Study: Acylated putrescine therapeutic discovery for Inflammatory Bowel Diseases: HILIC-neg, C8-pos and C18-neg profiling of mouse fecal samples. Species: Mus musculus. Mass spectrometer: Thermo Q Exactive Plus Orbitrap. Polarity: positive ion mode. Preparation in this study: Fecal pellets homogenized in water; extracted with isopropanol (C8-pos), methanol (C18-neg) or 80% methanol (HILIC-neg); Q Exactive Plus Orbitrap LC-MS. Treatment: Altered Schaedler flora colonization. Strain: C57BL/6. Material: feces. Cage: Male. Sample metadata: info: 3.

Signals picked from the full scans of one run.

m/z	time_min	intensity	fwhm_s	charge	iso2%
538.280	3.48	2.3e6	3	-	-
555.280	3.48	1.4e6	5	1	-
244.190	3.49	4.2e6	7	1	-
226.180	3.49	1.3e7	7	1	-
266.172	3.51	4.8e6	5	1	-
486.327	3.51	1.4e6	4	-	-
400.269	3.52	2.0e6	3	1	-
402.285	3.57	2.7e6	3	1	4
545.333	3.58	2.2e6	3	1	6
456.316	3.60	2.0e7	4	1	4
266.172	3.61	6.9e6	3	1	1
226.180	3.62	1.8e7	3	1	1
244.190	3.62	5.6e6	3	1	-
500.342	3.63	1.9e6	3	1	6
597.287	3.63	1.3e6	3	1	12
544.368	3.63	1.4e6	3	1	-
228.196	3.64	2.5e7	3	1	1
282.204	3.64	1.6e7	3	1	1
250.177	3.64	3.3e6	3	1	-
276.195	3.66	5.6e6	3	1	2
316.188	3.66	2.4e6	4	1	-
326.232	3.67	4.1e6	3	1	2
466.316	3.67	2.0e6	3	1	6
327.008	3.68	7.1e6	4	1	98
331.002	3.68	2.2e6	3	1	11
298.198	3.68	1.4e6	3	1	-
490.291	3.72	8.0e6	3	1	5
514.358	3.73	2.0e7	3	1	5
591.317	3.73	5.6e6	3	1	8
589.301	3.73	2.9e6	3	1	-
512.273	3.73	2.6e6	4	1	-
280.188	3.73	1.6e6	3	1	-
361.284	3.73	3.6e6	3	1	3
401.277	3.73	1.5e6	3	1	-
585.328	3.73	1.4e6	3	1	-
597.327	3.73	1.3e6	4	1	-
379.295	3.73	7.2e6	3	1	3
428.300	3.73	2.0e6	3	1	-
558.384	3.73	1.7e6	3	1	6
394.225	3.75	3.7e6	3	1	4
488.275	3.76	4.7e6	6	1	-
533.325	3.76	2.4e7	3	1	4
516.298	3.76	4.3e6	3	1	4
498.288	3.76	3.9e6	3	1	3
480.277	3.76	3.0e6	3	1	-
538.280	3.76	2.1e6	3	1	5
383.326	3.76	2.0e6	3	1	-
560.262	3.76	1.6e6	3	1	-
462.267	3.76	1.3e6	3	1	-
401.277	3.81	1.5e6	3	1	-
258.206	3.81	5.2e6	3	-	-
280.188	3.81	1.7e6	3	1	-
274.274	3.81	9.2e6	3	1	2
430.316	3.82	2.7e6	3	1	5
572.400	3.83	1.3e7	4	1	7
567.317	3.84	2.4e6	3	1	-
616.426	3.84	1.3e6	3	1	9
239.161	3.84	1.3e6	6	1	-
230.248	3.85	3.5e6	6	-	-
381.311	3.85	1.7e6	6	1	-
221.117	3.85	3.1e6	3	1	-
277.179	3.85	2.2e6	4	1	-
373.273	3.85	2.1e6	3	1	-
426.321	3.85	9.5e6	3	1	4
431.276	3.85	6.0e6	3	1	5
391.284	3.85	3.6e6	3	1	5
555.309	3.85	1.5e6	3	1	-
494.347	3.86	3.1e6	3	1	5
288.289	3.87	4.1e7	6	1	2
228.196	3.87	1.8e7	3	1	1
296.219	3.87	8.9e6	3	1	1
242.211	3.87	3.4e6	3	1	-
256.227	3.89	1.4e6	9	1	-
279.231	3.89	2.1e6	3	1	-
337.234	3.89	2.1e6	3	1	-
315.252	3.89	1.9e6	3	1	18
300.289	3.89	1.9e6	7	1	-
513.318	3.89	1.4e6	4	1	-
297.242	3.90	2.7e6	3	1	6
244.263	3.91	2.9e6	7	1	-
368.279	3.91	7.6e6	3	1	3
294.206	3.91	1.5e6	4	1	-
344.279	3.91	1.4e6	3	1	-
630.442	3.92	9.6e6	3	1	8
456.331	3.92	6.3e6	3	1	5
430.888	3.93	2.9e6	4	1	74
452.870	3.93	1.4e6	4	1	83
304.284	3.93	7.4e6	6	1	2
428.891	3.93	1.4e6	4	1	-
343.295	3.94	3.1e6	6	1	2
304.299	3.94	2.5e6	3	1	2
382.295	3.94	1.9e6	3	1	-
365.277	3.94	1.3e6	5	1	-
442.352	3.96	7.2e6	3	1	4
249.182	3.98	2.1e6	5	1	-
688.483	4.01	5.7e6	4	1	10
299.161	4.02	3.7e6	4	1	2
277.179	4.02	2.3e6	4	1	-
302.305	4.02	2.1e7	6	1	2
370.295	4.04	3.7e6	4	1	3
284.221	4.05	2.2e6	6	1	-
301.140	4.06	3.4e6	5	1	-
279.159	4.07	1.6e7	5	1	2
258.279	4.07	5.4e6	6	1	2
453.368	4.07	1.6e6	3	1	-
249.185	4.08	1.6e6	5	-	-
259.190	4.08	1.5e6	5	1	-
316.320	4.10	1.4e7	9	1	2
747.528	4.10	1.3e6	5	-	-
746.525	4.11	3.0e6	5	-	-
396.310	4.11	6.3e6	3	1	4
310.201	4.11	1.5e6	5	1	-
328.320	4.12	4.3e6	7	1	-
267.172	4.15	2.3e6	5	1	-
272.294	4.16	1.4e6	9	1	-
372.310	4.17	1.9e6	3	1	3
332.331	4.18	1.7e6	3	1	3
332.315	4.19	2.8e6	6	1	3
308.256	4.19	2.1e6	5	1	-
285.206	4.19	1.5e6	7	1	-
399.250	4.20	4.3e6	5	1	-
286.274	4.21	1.5e6	5	1	-
411.300	4.21	2.3e6	5	2	-
317.208	4.22	1.5e6	5	1	-
295.226	4.22	5.9e6	4	1	2
277.216	4.22	3.1e6	6	1	2
340.282	4.22	2.5e6	3	1	3
318.300	4.23	7.3e6	3	1	2
257.211	4.23	1.6e6	3	1	5
275.221	4.23	1.3e6	3	1	-
297.203	4.23	5.9e6	3	1	2
354.336	4.24	2.1e6	9	1	3
310.237	4.25	1.4e6	3	1	-
282.279	4.27	1.3e6	3	1	-
330.209	4.27	2.7e6	6	1	5
304.248	4.30	2.0e6	5	-	-
398.326	4.31	1.9e6	5	1	3
355.284	4.31	1.5e6	6	1	-
279.231	4.31	4.7e6	6	1	-
330.336	4.33	5.7e7	7	1	3
395.276	4.34	4.2e6	6	-	-
255.231	4.34	1.7e6	5	1	-
440.321	4.34	2.0e6	5	2	-
302.305	4.38	2.5e6	4	1	2
324.287	4.38	1.6e6	4	1	-
286.310	4.40	7.4e6	7	1	-
322.271	4.41	3.2e7	4	1	2
300.289	4.41	3.1e7	4	1	2
621.553	4.41	2.7e6	2	1	7
535.353	4.41	1.3e6	4	1	-
424.341	4.43	8.8e6	3	1	5
297.242	4.46	1.6e6	5	1	-
281.247	4.48	4.5e6	4	1	2
469.342	4.48	1.5e6	7	2	-
299.257	4.48	1.9e6	5	-	-
321.239	4.48	1.8e6	5	1	-
356.352	4.49	9.3e6	8	1	3
284.294	4.50	2.1e6	4	1	-
326.268	4.51	2.1e6	6	1	-
590.425	4.52	3.0e6	8	-	-
458.347	4.52	1.6e7	7	1	5
414.321	4.52	1.4e7	7	1	4
502.373	4.52	1.3e7	7	1	-
546.399	4.52	6.8e6	8	1	7
370.295	4.53	9.7e6	6	1	3
228.232	4.53	1.4e6	6	1	-
344.225	4.53	2.0e6	6	1	-
397.294	4.53	1.9e6	7	1	5
394.329	4.54	1.3e6	8	1	-
313.273	4.54	1.3e6	7	1	-
236.071	4.55	8.2e6	53	-	-
312.325	4.55	1.3e6	7	1	-
400.342	4.56	2.3e6	4	1	3
634.452	4.57	1.4e6	8	1	-
344.315	4.58	1.7e6	6	1	3
251.046	4.62	1.3e6	5	1	-
375.250	4.67	4.3e6	4	1	3
467.312	4.67	2.8e6	6	1	-
353.268	4.67	2.6e6	4	1	4
303.252	4.68	4.0e7	4	1	2
285.242	4.68	2.8e7	4	1	2
320.279	4.68	7.7e6	4	1	2
346.275	4.68	1.6e6	4	1	-
325.234	4.69	6.8e7	5	1	2
627.480	4.69	1.3e7	3	1	8
538.316	4.69	2.8e6	6	-	-
341.208	4.69	2.3e6	6	-	-
334.294	4.69	2.1e6	4	-	-
360.291	4.69	1.3e6	4	1	-
520.339	4.70	2.5e7	4	1	5
468.389	4.71	2.2e6	7	1	6
542.321	4.71	1.8e6	3	1	-
283.263	4.71	3.7e6	4	1	2
424.362	4.71	2.5e6	7	1	3
380.336	4.71	1.5e6	7	1	-
426.357	4.73	1.8e6	4	1	5
543.342	4.75	7.2e6	3	1	7
502.315	4.76	6.9e7	3	1	6
485.289	4.76	3.3e7	3	1	6
516.331	4.76	8.4e6	3	1	7
